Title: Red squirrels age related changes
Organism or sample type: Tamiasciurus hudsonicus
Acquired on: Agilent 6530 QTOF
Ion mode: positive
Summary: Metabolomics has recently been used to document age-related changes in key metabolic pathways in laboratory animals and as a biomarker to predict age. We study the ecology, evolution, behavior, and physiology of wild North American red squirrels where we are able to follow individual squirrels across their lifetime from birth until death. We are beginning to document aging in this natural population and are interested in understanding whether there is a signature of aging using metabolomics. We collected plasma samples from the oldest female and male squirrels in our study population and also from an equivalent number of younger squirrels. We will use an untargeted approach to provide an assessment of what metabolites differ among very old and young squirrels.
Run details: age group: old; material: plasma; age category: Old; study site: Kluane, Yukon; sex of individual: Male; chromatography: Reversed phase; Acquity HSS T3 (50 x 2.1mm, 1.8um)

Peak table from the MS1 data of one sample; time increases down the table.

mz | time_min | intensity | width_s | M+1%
128.987 | 20.53 | 3.7e3 | 11 | -
289.179 | 20.54 | 5.4e3 | 5 | 21
613.327 | 20.54 | 3.8e3 | 5 | -
303.197 | 20.54 | 3.1e3 | 3 | -
251.166 | 20.55 | 7.9e3 | 2 | 19
172.977 | 20.55 | 5.3e3 | 11 | -
229.180 | 20.55 | 3.8e3 | 5 | -
335.220 | 20.56 | 1.6e4 | 6 | 20
295.226 | 20.56 | 4.4e3 | 5 | 23
431.278 | 20.60 | 1.0e4 | 4 | -
422.326 | 20.61 | 9.2e3 | 6 | -
356.263 | 20.61 | 4.9e3 | 4 | 26
994.970 | 20.61 | 4.5e3 | 5 | 113
433.346 | 20.61 | 3.8e3 | 4 | -
990.099 | 20.62 | 1.1e4 | 4 | -
455.334 | 20.62 | 8.3e3 | 5 | 30
994.730 | 20.62 | 4.8e3 | 7 | 109
995.105 | 20.62 | 4.7e3 | 6 | 81
301.216 | 20.62 | 3.0e3 | 7 | -
989.888 | 20.62 | 1.4e4 | 5 | -
990.112 | 20.62 | 1.1e4 | 6 | -
990.227 | 20.62 | 1.0e4 | 5 | -
992.852 | 20.62 | 8.7e3 | 7 | -
990.355 | 20.62 | 6.6e3 | 7 | -
992.972 | 20.62 | 6.0e3 | 5 | -
993.098 | 20.62 | 5.5e3 | 6 | -
997.229 | 20.62 | 3.6e3 | 3 | -
994.844 | 20.63 | 5.1e3 | 6 | -
990.481 | 20.63 | 4.7e3 | 6 | -
990.615 | 20.63 | 3.1e3 | 5 | -
365.137 | 20.65 | 7.6e3 | 11 | 23
359.221 | 20.67 | 1.0e4 | 5 | 19
333.206 | 20.67 | 5.1e3 | 5 | -
319.227 | 20.68 | 5.7e3 | 6 | 30
415.283 | 20.69 | 5.2e3 | 5 | 37
398.328 | 20.70 | 7.4e3 | 5 | 28
357.279 | 20.70 | 5.2e3 | 5 | 28
317.212 | 20.72 | 4.8e3 | 10 | 30
300.290 | 20.72 | 1.9e4 | 5 | 21
351.217 | 20.72 | 5.7e3 | 5 | 22
